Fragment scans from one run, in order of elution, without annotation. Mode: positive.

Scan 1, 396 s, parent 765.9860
104.1108 17
105.1132 3
184.0762 2
459.2416 7
460.2377 3
496.3318 7
497.3472 2
518.3207 100
519.3228 33
520.3197 7
521.3224 1
599.4302 1

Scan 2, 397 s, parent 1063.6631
104.1108 33
184.0714 8
459.2416 11
460.2554 4
496.3377 54
497.3435 7
509.2604 4
518.3215 100
519.2322 3
519.3225 31
520.3428 12
522.3582 7
546.3556 5
568.3335 49
569.3360 29
570.3438 5
599.4442 3
1063.6621 29

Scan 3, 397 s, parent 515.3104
86.1019 2
104.1109 39
146.9848 8
313.2731 5
459.2466 100
460.2495 8

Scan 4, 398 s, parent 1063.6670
86.1039 10
104.1128 32
184.0770 16
323.1274 6
459.2454 11
496.3346 32
497.3397 7
518.3196 100
519.3264 26
520.3322 11
522.3537 12
542.3181 9
544.3368 37
545.3437 6
546.3257 8
546.3575 7
568.3328 24
569.3412 10

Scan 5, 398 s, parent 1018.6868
104.1124 34
184.0746 76
185.0783 8
460.2441 6
485.2645 6
496.3385 100
497.3398 29
498.3461 9
518.3188 59
519.3199 41
520.3353 33
522.3519 52
523.3517 21
542.3162 10
544.3277 10
1014.6573 10
1015.6696 8
1016.6912 7

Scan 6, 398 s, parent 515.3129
86.1020 3
104.1109 38
146.9840 11
184.0748 2
313.2712 7
314.2664 1
459.2461 100
460.2450 7

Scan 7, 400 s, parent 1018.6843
104.1132 40
184.0743 67
185.0807 8
459.2577 20
460.2491 17
496.3384 94
497.3443 42
518.3190 100
519.3267 39
520.3360 18
521.3414 14
522.3013 6
522.3523 53
523.3512 19
544.3336 10
625.4488 6
1014.6458 7
1015.6613 9

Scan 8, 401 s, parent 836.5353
104.1112 39
184.0735 11
304.9740 1
342.1837 1
459.2501 36
460.2548 13
461.2558 3
474.1665 1
475.2070 2
503.2708 1
518.2435 6
518.3193 100
519.2639 3
519.3227 33
520.2509 2
520.3252 6
706.4417 2
727.5872 1

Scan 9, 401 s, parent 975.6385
104.1112 9
184.0751 22
204.0888 2
339.2909 2
369.0655 2
459.2355 3
478.3152 2
480.3020 4
496.2403 2
496.3384 100
497.3421 23
498.3439 10
518.3245 15
519.3207 5
542.3090 2
544.3276 2
672.4365 2
796.9432 2

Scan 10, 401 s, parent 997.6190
104.1045 10
129.0962 4
136.0791 4
184.0753 12
459.2625 6
496.3385 36
497.3433 13
498.3404 9
518.2419 6
518.3223 100
519.3195 31
520.3392 28
521.3450 13
522.3566 24
542.3174 5
568.3412 6
630.3273 4
632.3579 4

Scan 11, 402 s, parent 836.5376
104.1119 14
105.1150 7
129.1066 4
184.0780 13
409.2097 5
459.1889 5
459.2445 39
460.2425 5
485.2546 4
504.3408 4
518.3216 100
519.3187 31
524.2797 4
544.3384 22
545.3352 6
634.9673 4
709.3770 4
771.6760 4

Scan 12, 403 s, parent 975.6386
97.0684 5
104.1123 9
163.0740 5
184.0753 11
262.0895 6
360.1219 5
478.3188 9
482.3497 7
486.2610 10
496.2514 4
496.3378 100
497.3404 18
498.3495 12
518.3214 10
519.3270 13
522.3599 10
544.3369 17
545.3426 17

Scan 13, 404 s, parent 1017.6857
104.1101 26
105.1141 4
184.0721 23
459.2568 3
496.2505 5
496.3363 97
497.3425 18
498.3486 5
518.3146 14
519.3242 4
520.3365 4
522.3533 100
523.3613 24
524.3560 6
544.3399 28
545.3418 7
599.4404 3
1017.6856 35

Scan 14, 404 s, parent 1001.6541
104.1114 6
184.0741 11
399.1461 4
482.3014 6
482.3583 17
483.3486 4
485.2606 9
518.3185 7
519.3291 4
522.3537 100
523.3586 26
524.3596 10
537.3532 3
544.3438 25
545.3444 10
546.3550 5
696.3769 4
998.8375 4

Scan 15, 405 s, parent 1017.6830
104.1117 18
184.0756 18
459.2454 6
478.3303 5
485.2687 3
496.3386 84
497.3393 25
504.3407 3
505.3518 6
518.3337 3
519.3290 4
522.3514 100
523.3571 20
524.3489 4
544.3315 33
545.3308 8
625.4533 4
1017.6979 29

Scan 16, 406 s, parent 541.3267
86.1006 2
104.1108 43
146.9825 7
184.0751 4
339.2890 6
483.2492 2
485.2618 100
486.2620 10
504.3467 1

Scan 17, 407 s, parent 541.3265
86.0984 2
104.1104 51
146.9837 8
175.0360 2
183.0638 1
184.0765 5
226.9495 1
235.0703 1
260.0222 1
339.2881 3
359.2398 1
457.2271 1
459.2607 1
483.2375 2
484.7664 2
485.2621 100
486.2655 9
541.3330 2

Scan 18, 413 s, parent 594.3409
81.0735 5
97.0980 4
111.1203 4
135.0036 8
155.0071 4
158.0838 4
184.0746 100
189.0769 4
227.1448 9
265.2466 5
340.2893 4
406.1870 4
425.2668 4
453.3223 14
454.3208 12
456.3326 4
462.2567 8
536.2914 5

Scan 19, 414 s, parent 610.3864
95.0892 6
106.0524 7
135.0070 8
146.9907 6
156.1055 7
159.1196 5
177.0900 5
184.0733 100
185.0742 10
193.1130 6
333.3411 5
425.3967 8
438.4200 6
459.2392 8
462.2652 13
481.2820 5
485.2682 11
544.3431 8

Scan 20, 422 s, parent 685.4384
133.0648 2
184.0780 10
197.0821 3
209.0712 2
253.0805 2
341.2255 2
343.2274 8
344.2060 3
347.1989 6
349.2091 3
363.2170 3
365.1332 15
365.2049 100
366.1389 3
366.2081 24
367.2224 25
368.2200 3
371.1252 2

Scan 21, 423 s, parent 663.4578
98.9921 4
123.0467 6
135.0062 7
146.9817 5
181.0763 4
184.0742 51
209.0820 5
325.2097 19
326.2212 5
339.2802 7
343.2217 100
344.2310 18
345.2209 7
362.1836 4
397.1989 4
421.2342 5
539.9801 4
542.2292 4

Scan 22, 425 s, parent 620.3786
111.1219 4
125.9940 5
143.0726 4
184.0751 100
185.0771 8
224.1314 4
265.2568 4
289.9451 4
323.9095 4
365.2022 7
393.9702 9
413.9684 5
415.9839 6
461.3224 4
477.9807 7
540.0032 15
541.0131 4
558.0172 8

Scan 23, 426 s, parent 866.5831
109.1050 3
146.9821 17
184.0739 16
341.3091 4
349.2338 4
487.2773 35
488.2858 9
544.3331 4
545.9560 4
546.2769 5
546.3514 100
547.3525 36
548.3686 5
587.3112 3
604.3029 4
670.8599 4
808.4464 3

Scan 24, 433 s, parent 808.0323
104.1119 12
184.0744 23
185.0771 1
487.2769 9
488.2822 1
546.3503 100
547.3552 31
548.3527 5
745.4707 2
805.5549 1
806.5278 1

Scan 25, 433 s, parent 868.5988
86.1049 2
104.1120 21
184.0765 5
487.2788 29
488.2766 8
489.2939 4
490.2819 2
497.1547 2
524.3651 2
527.4243 2
546.2408 2
546.3494 100
547.3549 40
548.3561 7
593.3012 2
629.3480 2
682.4520 2
684.4730 2

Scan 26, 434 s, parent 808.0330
104.1098 18
184.0741 38
185.0829 5
487.2744 6
543.3799 1
546.2692 2
546.3507 100
547.2928 2
547.3565 33
548.3588 4
621.4627 2
623.5035 1
627.4626 1
685.8544 2
762.2871 1
804.5503 5
805.5646 3
806.4566 1

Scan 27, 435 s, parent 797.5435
104.1082 20
184.0782 10
368.1982 4
403.2053 5
487.2712 6
506.3549 4
524.3726 70
525.3708 20
526.3672 10
538.3700 4
546.3477 100
547.3511 28
548.3528 7
658.3659 6

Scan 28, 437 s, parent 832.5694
85.0877 6
104.1122 10
184.0742 100
209.0040 5
213.1712 4
351.2594 4
400.0879 5
487.2804 7
546.3525 27
547.3494 8
647.5152 5
648.3184 5
694.4294 5
758.4683 5
773.5054 5
828.5339 4
829.0320 4
830.5797 7

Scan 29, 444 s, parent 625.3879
87.1098 4
123.1010 2
125.0051 5
158.9664 3
162.0494 3
184.0734 100
185.0788 8
186.1221 3
197.0836 2
283.0104 3
327.0057 2
366.1299 2
439.9269 2
477.9869 3
478.9901 4
540.0157 4
622.0261 25
623.0286 17

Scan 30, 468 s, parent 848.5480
105.0718 7
136.0078 9
157.1223 6
184.0747 100
185.0825 6
209.1247 11
279.1795 6
290.0846 6
307.2932 5
311.1518 6
341.0178 5
625.4130 6
648.8530 6
665.1707 6
672.4104 6
754.5233 6
807.9991 15
846.5312 6

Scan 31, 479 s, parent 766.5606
98.9925 5
101.0672 5
131.0799 5
133.0880 6
135.0050 5
146.9825 13
173.1142 6
175.1055 5
184.0746 100
185.0797 13
342.0422 6
356.9142 4
375.2767 5
585.3975 5
585.5135 5
607.3509 4
627.5535 7
629.5493 5

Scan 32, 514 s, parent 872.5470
103.0815 7
104.1095 9
105.0713 6
115.1183 6
133.0857 7
137.0566 7
147.1077 9
177.1115 10
184.0754 100
191.1277 9
205.1469 12
367.1622 6
389.3383 7
447.1591 6
481.2692 6
653.4711 6
691.4415 7
828.5395 6

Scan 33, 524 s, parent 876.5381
103.0800 11
133.0918 19
147.1046 19
177.1146 13
184.0739 100
191.1313 9
205.1382 8
283.9968 9
575.4947 7
695.4818 8
753.4598 15
812.5309 12
812.5686 7
817.4451 10
817.4987 9
819.4742 14
874.5574 8
876.5250 21

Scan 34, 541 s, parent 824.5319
86.0967 9
103.0777 11
133.0878 20
141.0927 7
145.1293 11
146.9830 19
147.1037 26
173.1130 7
177.1163 20
184.0733 100
185.0735 8
191.1299 20
205.1494 7
249.1692 9
570.5239 7
697.4709 6
754.5110 8
756.5494 7

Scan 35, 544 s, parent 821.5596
89.0651 10
103.0814 6
133.0844 10
147.1033 12
177.1092 4
184.0737 100
185.0761 18
186.0791 5
191.1342 5
205.1582 4
227.1241 4
570.5228 4
637.4799 4
638.6005 5
753.5995 4
754.5511 5
755.5560 4
761.4813 4

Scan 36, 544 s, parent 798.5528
89.0656 3
133.0901 14
145.1274 3
146.9818 5
147.1018 10
177.1188 4
184.0749 100
185.0800 10
189.1474 3
191.1290 5
213.1091 5
249.1722 3
285.1595 3
297.1966 4
655.4780 5
751.4420 4
796.5452 4
798.5530 5

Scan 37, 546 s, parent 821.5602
103.0812 6
133.0878 10
145.1267 6
146.9837 8
147.1043 11
159.1355 4
173.1174 4
177.1112 8
184.0746 100
185.0758 10
186.0819 5
191.1296 9
215.1422 3
235.1574 4
695.4420 3
753.5738 5
754.5859 3
761.4497 3

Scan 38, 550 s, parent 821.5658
103.0782 9
133.0888 14
145.1257 5
147.1022 6
177.1104 11
184.0747 100
185.0776 9
191.1278 16
221.1442 6
283.1739 5
329.1957 5
419.2577 6
637.4728 5
753.5997 6
754.5173 4
754.6101 6
756.5468 7
819.5656 4

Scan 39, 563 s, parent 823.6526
133.0870 8
147.1031 12
161.1145 4
184.0728 44
185.0761 7
191.1259 6
205.1453 5
213.1105 4
235.1554 4
423.2607 6
423.3192 100
424.3243 31
431.2659 4
441.3294 31
442.3323 8
756.5439 7
807.5584 4
820.5025 5

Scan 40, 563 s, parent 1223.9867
184.0703 10
423.3198 100
424.3278 21
441.3246 39
442.3347 13
754.5602 4
780.5481 7
780.5742 7
782.5701 6
783.5629 4
806.5573 5
808.3448 5
808.5559 6
823.6526 12
824.6530 12

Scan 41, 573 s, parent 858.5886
101.0964 8
133.0884 21
146.9818 7
147.1037 14
175.1340 9
177.1174 21
184.0760 100
191.1299 15
199.0914 8
205.1481 10
208.0025 17
209.1396 9
289.1780 6
487.3170 6
769.4688 9
799.5255 7
856.5691 8
858.5919 7

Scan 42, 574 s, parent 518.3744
90.9812 7
123.1225 6
135.0024 9
147.1196 6
161.0533 6
175.0380 6
176.0676 6
244.9855 6
249.0692 10
305.1292 60
306.1315 9
361.1915 100
362.1957 43
363.1931 11
417.2501 48
418.2537 15
419.2549 10
473.3150 8

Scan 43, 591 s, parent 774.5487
89.0633 7
133.0866 12
161.1153 6
164.0134 15
184.0740 100
185.0778 8
191.1290 12
193.1266 7
199.0914 11
203.1647 6
209.1248 8
213.1100 8
385.2713 21
389.2990 8
392.2909 16
629.5022 7
731.4997 9
756.5364 7

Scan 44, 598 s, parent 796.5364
89.0647 5
133.0900 13
143.1044 6
146.9879 6
147.1057 8
164.0121 8
182.0910 6
184.0745 100
191.1301 10
203.1623 7
205.1476 6
213.1071 7
481.2871 8
613.4825 8
653.5532 6
737.4684 13
755.4824 8
796.5367 18

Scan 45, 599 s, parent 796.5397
89.0652 8
133.0891 18
147.1062 19
161.1181 12
184.0747 100
186.1212 7
191.1282 12
226.9557 8
283.1769 8
287.1367 12
563.3487 7
613.4745 19
655.5559 13
737.4603 10
738.4702 9
755.5150 9
793.5366 7
793.5945 11

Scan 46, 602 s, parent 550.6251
123.0431 7
135.0091 6
139.0432 5
149.0539 5
156.1071 4
176.9799 4
197.1123 5
209.0757 5
242.8453 4
243.2117 4
246.0086 4
279.1908 5
281.1320 6
287.0880 4
300.3268 6
309.1627 5
333.1328 6
550.6226 100

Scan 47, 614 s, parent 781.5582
73.0346 4
123.0445 4
133.0881 5
145.1251 4
147.1026 3
169.0841 3
184.0406 4
184.0749 100
185.0779 8
186.1228 4
191.1253 8
205.1458 7
327.1463 4
465.2473 5
498.2882 3
559.5245 3
644.5934 3
724.4830 6

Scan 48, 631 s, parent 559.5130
115.0788 4
121.0645 4
123.0425 7
131.0931 4
135.0050 19
158.9666 7
181.0787 9
207.1077 4
209.0792 6
216.9259 14
218.9300 6
226.9499 6
242.8436 5
295.1636 4
321.1367 4
359.0110 4
369.1779 4
559.5128 100

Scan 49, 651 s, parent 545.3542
111.0799 5
111.1231 5
132.9930 5
135.0059 28
145.0500 4
153.0564 4
158.9774 5
159.0015 5
162.1391 5
177.0151 100
241.1311 5
245.2304 6
296.9926 4
321.1674 6
335.2168 4
345.1273 4
427.2206 6
543.5118 4

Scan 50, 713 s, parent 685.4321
137.0590 6
139.1181 4
147.0431 5
150.9829 4
177.0877 5
180.1120 4
181.0811 4
213.1149 4
225.0763 4
226.9557 6
232.9857 4
237.1115 7
267.1218 4
311.1440 9
323.1420 4
481.2372 4
627.6030 4
685.4351 100

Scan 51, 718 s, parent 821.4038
107.0506 6
146.9875 6
147.0053 5
161.0906 6
184.0777 9
203.1705 7
287.0748 5
309.1628 6
339.1797 6
421.2578 6
425.2195 7
451.2568 5
640.4930 6
685.4352 100
686.4241 34
687.4370 14
689.5220 6
800.5675 6

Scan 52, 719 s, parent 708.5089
383.1406 1
439.2014 11
440.2035 3
495.2640 73
496.2675 22
497.2722 5
551.3275 100
552.3296 41
553.3326 10
607.3890 98
608.2689 1
608.3947 37
609.4000 7
663.4528 62
664.4581 26
665.4597 7
708.5059 2

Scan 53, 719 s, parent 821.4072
137.0600 3
147.0155 4
158.1595 5
176.0684 5
181.0850 3
184.0802 8
185.0764 4
226.9490 4
271.1118 3
329.1358 4
353.0922 4
427.1849 4
435.1938 4
472.9201 3
685.3466 6
685.4297 100
686.4323 40
687.4453 15

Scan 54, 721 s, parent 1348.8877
184.0819 6
685.4324 100
686.4402 52
687.4377 15
1348.8927 7

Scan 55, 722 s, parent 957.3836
103.0184 7
158.9645 9
226.9513 100
227.9568 13
233.1156 9
235.1371 6
237.1081 11
291.1128 6
293.1340 41
293.1748 21
294.1556 9
294.9379 13
295.1467 92
296.1511 8
297.1264 11
297.1561 9
297.1811 7
685.4343 18

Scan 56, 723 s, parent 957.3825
130.9780 5
158.9641 11
226.9543 100
235.0939 5
237.1075 7
291.1067 5
291.2284 5
293.0902 6
293.1313 22
293.1703 11
294.9335 6
295.1517 74
296.1607 6
296.2552 4
344.0870 5
514.9482 4
685.4438 11
824.5453 5

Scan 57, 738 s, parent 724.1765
157.1268 11
181.0912 6
264.1803 6
291.2072 4
305.2758 5
308.1686 5
309.1549 4
312.1516 5
343.2325 4
381.1669 5
384.2399 4
420.1457 5
449.3414 5
459.0255 4
685.4313 100
686.4319 36
687.4379 5
721.4603 5

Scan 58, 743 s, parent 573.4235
123.0445 6
134.0241 5
134.9833 5
147.1189 6
205.0830 100
207.0644 5
217.0806 5
221.0752 5
255.1157 5
283.1134 5
338.9632 5
369.3508 9
385.1894 5
391.3133 5
573.4295 11

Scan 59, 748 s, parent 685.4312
133.9828 3
136.0086 3
195.1012 7
237.1064 5
255.1231 3
265.0702 5
275.1319 3
281.0581 3
301.0450 3
353.1761 3
385.1420 5
411.1653 3
488.3059 3
615.4526 3
615.5013 3
683.4610 3
683.5396 3
685.4306 100

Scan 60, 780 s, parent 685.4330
80.9573 6
137.0639 10
141.0840 6
181.0835 12
197.0722 7
225.0437 5
226.9526 13
255.1283 8
265.0969 7
267.1274 9
293.1776 8
335.1837 8
375.1219 6
405.1868 5
415.1183 5
615.4814 6
683.3124 6
685.4275 100

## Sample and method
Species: Mus musculus
Instrument: maXis 4G
Study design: Mice were gavaged with vehicle or bile acids (glycocholic, taurocholic, a mix of novel phenylalanocholic, leucocholic and tyrosocholic acids, and PLT). Feces, blood and gut and liver tissues were sampled to follow bile acid metabolism and distribution.
Material: blood
Extract: methanol-water (7:3)
Treatment: glycocholic acid gavage
Project: Bile acids gavage experiment
